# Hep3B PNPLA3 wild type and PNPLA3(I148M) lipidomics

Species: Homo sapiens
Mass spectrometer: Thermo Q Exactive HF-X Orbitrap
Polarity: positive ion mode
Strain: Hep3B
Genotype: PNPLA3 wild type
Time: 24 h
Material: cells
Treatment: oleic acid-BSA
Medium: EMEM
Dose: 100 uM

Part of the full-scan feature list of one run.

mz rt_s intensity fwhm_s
1504.056 698 1.2e6 11
1587.085 698 9.8e5 5
737.649 698 6.4e5 5
672.523 698 6.3e5 9
282.279 699 1.9e6 12
564.535 699 1.6e6 9
748.491 699 1.5e6 10
786.547 699 8.7e5 6
762.487 699 8.2e5 8
1549.104 699 7.7e5 11
1484.068 699 7.2e6 6
1554.072 699 6.0e6 7
764.523 699 5.7e6 11
656.523 699 1.8e6 8
1528.126 699 1.8e6 9
736.656 699 1.7e6 8
846.599 699 1.6e6 11
496.421 699 7.8e5 8
1601.072 699 7.2e5 4
628.508 699 6.2e5 10
1462.083 700 1.2e6 8
1570.097 700 7.6e5 5
666.658 700 7.1e5 9
820.584 701 6.6e6 11
728.523 701 2.3e6 7
1580.087 701 2.0e6 6
729.525 701 1.8e6 10
770.508 701 8.1e5 14
653.550 702 2.2e6 11
864.571 702 1.4e6 14
847.603 702 1.1e6 6
726.241 702 7.2e5 7
1518.141 703 1.3e6 4
860.541 704 1.2e6 9
816.574 705 4.0e6 5
1511.175 705 3.5e6 10
1495.147 705 2.7e6 9
1478.114 705 1.0e6 15
600.468 705 1.0e6 24
823.546 705 7.6e5 8
774.543 706 6.9e6 9
804.553 706 6.2e6 7
1565.144 706 1.4e6 6
799.549 706 1.1e6 6
1473.159 706 2.2e6 8
690.542 706 2.0e6 9
753.227 706 9.4e5 12
703.540 706 8.4e5 18
1592.163 706 7.9e5 12
313.274 706 7.5e5 9
1533.157 706 7.3e5 9
1506.221 707 6.8e6 9
759.699 707 3.8e6 11
791.571 707 2.3e6 14
1504.134 707 2.1e6 12
760.714 707 1.7e6 13
892.588 707 1.6e6 5
615.534 707 1.5e6 6
826.559 708 1.8e6 18
1485.160 708 1.7e6 10
1537.192 709 4.2e6 12
1480.123 709 7.4e5 7
1499.176 710 5.9e6 11
1531.151 710 2.8e6 13
1508.228 710 2.2e6 10
1493.134 710 1.5e6 11
1569.163 710 1.3e6 11
214.463 711 2.3e6 15
751.600 711 1.9e6 13
797.650 711 1.3e6 18
856.581 711 8.5e5 8
779.191 711 7.8e5 8
520.509 711 6.4e5 5
1052.709 712 4.0e6 9
740.640 712 2.0e6 12
752.573 712 1.9e6 11
214.468 712 1.9e6 11
538.519 712 7.8e5 7
1563.206 713 1.2e6 12
741.633 713 9.5e5 9
792.065 713 8.3e5 11
691.546 713 7.8e5 15
556.493 713 7.4e5 10
1492.129 713 1.4e6 15
744.608 713 9.0e5 11
1554.148 713 7.8e5 10
1530.148 714 2.7e6 14
644.494 714 9.9e5 53
852.573 714 8.2e5 7
818.605 715 3.3e6 25
830.567 715 2.6e6 17
570.547 715 1.9e6 6
1556.164 715 1.7e6 16
804.584 715 1.6e6 10
1525.194 715 9.7e5 10
1594.177 715 7.9e5 7
1494.136 715 7.7e5 11
828.623 715 6.6e5 7
710.560 716 1.7e6 6
856.583 716 7.2e5 15
1528.123 716 6.2e5 4
794.594 717 4.3e6 8
1488.100 717 1.5e6 11
1518.143 717 1.2e6 17
868.588 717 8.4e5 6
820.607 718 8.2e6 9
367.320 718 5.5e6 9
341.305 718 5.0e6 8
803.579 718 3.6e6 8
1577.135 718 1.7e6 10
807.637 718 1.1e6 11
591.534 718 1.0e6 10
703.541 718 7.9e5 17
1477.098 718 6.7e5 6
759.615 718 6.7e5 6
1544.157 718 6.6e5 11
1519.147 719 2.6e6 10
777.564 719 2.5e6 11
1512.096 719 2.0e6 10
602.522 719 1.9e6 10
1550.117 719 1.8e6 12
563.503 719 1.6e6 10
778.902 719 7.1e5 25
1508.069 720 2.0e6 8
819.609 720 1.7e6 25
684.202 720 1.3e6 22
788.515 720 2.1e6 3
911.562 720 1.9e6 6
800.544 720 8.4e5 6
743.503 720 7.2e5 4
1532.065 721 2.7e6 7
653.549 721 2.2e6 8
1576.131 721 2.1e6 10
651.534 721 1.6e6 12
1559.087 721 1.5e6 8
1655.110 721 1.5e6 6
1657.120 721 1.4e6 4
913.578 721 1.0e6 5
1524.094 721 9.2e5 12
615.487 721 8.1e5 6
692.558 722 3.8e6 22
930.606 722 2.6e6 5
1538.108 722 2.4e6 10
1552.129 722 1.8e6 16
1521.156 722 1.5e6 21
848.555 722 1.0e6 21
1564.124 722 8.2e5 11
632.525 722 6.8e5 4
803.894 722 6.6e5 7
832.582 723 6.8e6 33
818.569 723 2.5e6 10
824.607 723 1.0e6 17
1558.079 723 8.3e5 9
1505.135 723 5.9e5 6
1535.087 724 3.1e6 8
1540.128 724 2.6e6 8
1560.097 724 1.3e6 10
810.529 724 9.5e5 5
810.689 724 9.2e5 7
652.538 724 7.1e5 6
627.534 725 7.5e6 9
693.562 725 1.8e6 18
1578.143 725 1.6e6 7
1498.082 725 1.3e6 7
1526.110 725 1.0e6 20
806.504 725 5.7e5 6
822.600 726 6.3e6 21
790.535 726 4.8e6 7
589.518 726 3.0e6 9
1515.118 726 1.7e6 16
772.518 726 1.1e6 10
688.520 726 9.4e5 24
665.459 726 6.9e5 11
695.644 726 6.6e5 7
724.527 727 7.2e6 7
792.590 727 5.6e6 20
716.558 727 5.2e6 18
752.520 727 1.0e6 7
718.646 727 9.7e5 29
848.618 727 8.4e5 32
850.559 727 8.3e5 13
1548.101 727 6.7e5 16
311.258 727 6.2e5 16
713.655 727 3.0e6 9
668.617 727 1.1e6 31
1565.132 727 1.0e6 13
686.201 727 8.6e5 12
1528.124 727 5.7e5 11
1124.977 728 1.9e6 10
1522.081 728 1.4e6 6
582.509 728 1.2e6 24
1497.072 728 7.4e5 8
694.565 728 5.8e5 12
502.498 729 4.1e6 8
1306.065 729 1.1e6 9
600.468 729 1.1e6 32
1313.108 729 9.7e5 8
1344.079 729 6.7e5 5
1370.097 729 5.7e5 7
264.268 730 5.3e6 8
